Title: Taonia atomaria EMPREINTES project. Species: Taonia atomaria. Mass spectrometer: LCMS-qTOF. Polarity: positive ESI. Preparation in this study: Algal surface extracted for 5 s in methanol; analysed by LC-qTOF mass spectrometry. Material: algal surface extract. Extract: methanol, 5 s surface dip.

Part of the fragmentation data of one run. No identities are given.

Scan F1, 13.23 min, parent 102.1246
55.059 (19) 57.074 (57) 59.065 (47) 60.048 (17) 71.076 (5) 72.083 (6) 74.099 (30) 100.112 (19) 102.128 (100)

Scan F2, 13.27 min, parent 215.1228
46.072 (2) 55.059 (1) 57.075 (2) 71.088 (2) 74.063 (3) 83.051 (2) 99.085 (1) 109.101 (1) 126.090 (1) 139.113 (1) 172.169 (3) 198.184 (1) 213.108 (4) 215.124 (100)

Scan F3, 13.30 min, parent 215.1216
46.071 (4) 57.075 (4) 83.050 (2) 99.043 (1) 123.116 (1) 131.126 (1) 140.103 (1) 157.085 (1) 172.168 (2) 198.183 (1) 213.109 (3) 215.124 (100)

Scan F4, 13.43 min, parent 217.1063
215.124 (91) 217.103 (100)

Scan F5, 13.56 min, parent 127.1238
46.072 (6) 55.059 (47) 57.074 (26) 60.049 (16) 69.073 (18) 72.084 (100) 86.097 (8) 127.123 (26)

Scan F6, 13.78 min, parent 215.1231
46.071 (1) 57.075 (4) 67.057 (1) 74.062 (1) 86.098 (1) 100.112 (1) 123.115 (1) 138.126 (1) 159.115 (1) 172.168 (3) 185.118 (1) 213.108 (3) 215.124 (100)

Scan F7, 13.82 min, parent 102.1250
46.071 (17) 55.059 (13) 57.075 (49) 59.065 (32) 72.084 (7) 74.099 (27) 84.082 (2) 100.113 (22) 102.128 (100)

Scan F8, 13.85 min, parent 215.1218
46.072 (1) 57.075 (5) 71.052 (1) 81.072 (1) 86.099 (1) 100.076 (1) 109.066 (1) 158.154 (1) 172.169 (2) 173.077 (1) 173.170 (1) 213.108 (3) 215.124 (100)

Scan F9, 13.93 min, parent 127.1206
46.072 (13) 54.039 (7) 55.059 (51) 57.075 (33) 60.049 (21) 69.073 (18) 70.068 (5) 72.084 (100) 82.067 (13) 86.098 (6) 99.093 (6) 108.081 (5) 127.122 (26)

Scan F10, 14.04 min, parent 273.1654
106.064 (2) 167.072 (10) 168.075 (2) 180.079 (22) 247.117 (1) 258.111 (1) 271.188 (16) 273.166 (100)

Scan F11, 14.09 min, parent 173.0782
57.075 (44) 72.083 (42) 73.078 (23) 74.062 (46) 86.095 (5) 93.072 (7) 112.074 (6) 130.159 (100) 156.138 (12) 171.091 (11) 173.077 (83)

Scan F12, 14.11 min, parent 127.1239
55.059 (49) 57.075 (37) 60.049 (25) 69.073 (17) 72.084 (100) 73.087 (4) 82.067 (6) 86.099 (8) 108.081 (4) 127.122 (35)

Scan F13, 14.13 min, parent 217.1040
215.124 (98) 217.103 (100)

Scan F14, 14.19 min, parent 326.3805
57.074 (1) 59.053 (1) 98.985 (1) 184.204 (1) 186.220 (10) 326.379 (100)

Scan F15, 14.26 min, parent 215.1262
46.071 (2) 58.070 (2) 67.058 (1) 71.089 (1) 83.051 (1) 103.032 (1) 114.090 (1) 123.116 (1) 172.168 (2) 173.078 (1) 184.105 (1) 198.129 (1) 213.107 (4) 215.124 (100)

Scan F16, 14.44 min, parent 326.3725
57.074 (12) 59.054 (7) 74.099 (5) 98.985 (8) 184.205 (10) 186.220 (100)

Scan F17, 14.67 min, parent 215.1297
45.040 (12) 46.071 (41) 57.075 (100) 71.088 (12) 74.063 (19) 83.052 (21) 86.099 (14) 99.044 (19) 123.117 (9) 139.114 (9) 172.169 (31) 196.133 (11) 213.108 (54)

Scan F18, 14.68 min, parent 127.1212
46.072 (5) 54.040 (4) 55.059 (41) 57.075 (30) 59.065 (6) 69.073 (20) 72.084 (100) 82.067 (10) 86.098 (8) 108.080 (5)

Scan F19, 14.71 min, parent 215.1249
57.075 (2) 69.073 (1) 71.087 (1) 74.064 (1) 83.051 (1) 84.083 (1) 85.104 (1) 88.077 (1) 99.043 (1) 114.089 (1) 172.168 (3) 173.172 (1) 213.108 (3) 215.124 (100)

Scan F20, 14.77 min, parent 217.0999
215.124 (100) 217.103 (86)

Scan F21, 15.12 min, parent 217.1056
215.124 (81) 217.103 (100)

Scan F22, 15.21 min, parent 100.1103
46.072 (24) 55.059 (52) 57.075 (100) 59.065 (89) 70.068 (16) 74.099 (27) 83.087 (17) 98.097 (19) 100.113 (61)

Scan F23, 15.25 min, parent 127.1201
46.072 (9) 54.039 (7) 55.059 (50) 57.075 (34) 60.048 (22) 69.073 (26) 72.084 (100) 82.067 (8) 86.098 (5) 99.093 (5) 127.122 (25)

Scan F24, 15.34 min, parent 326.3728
57.074 (12) 59.054 (7) 98.985 (5) 184.205 (11) 186.220 (100)

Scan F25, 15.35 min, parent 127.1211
55.059 (42) 57.074 (32) 60.049 (21) 69.073 (18) 72.083 (100) 82.067 (7) 86.099 (6) 99.093 (6) 127.122 (25)

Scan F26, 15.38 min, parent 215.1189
46.071 (63) 57.075 (66) 71.088 (30) 74.061 (19) 83.051 (41) 123.116 (17) 172.167 (54) 173.172 (13) 213.108 (100)

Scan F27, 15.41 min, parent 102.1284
46.072 (17) 57.074 (43) 59.064 (31) 60.048 (9) 72.083 (15) 74.099 (27) 83.087 (5) 100.113 (30) 102.128 (100)

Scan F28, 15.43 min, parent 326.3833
57.075 (1) 71.088 (1) 98.985 (1) 184.204 (2) 186.220 (10) 326.379 (100)

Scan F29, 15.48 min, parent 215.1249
58.070 (4) 69.073 (1) 71.090 (1) 74.062 (1) 84.083 (1) 123.115 (1) 172.168 (2) 176.064 (1) 213.108 (3) 215.124 (100)

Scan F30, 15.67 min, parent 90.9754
45.040 (7) 55.059 (100) 73.067 (97) 74.071 (5)
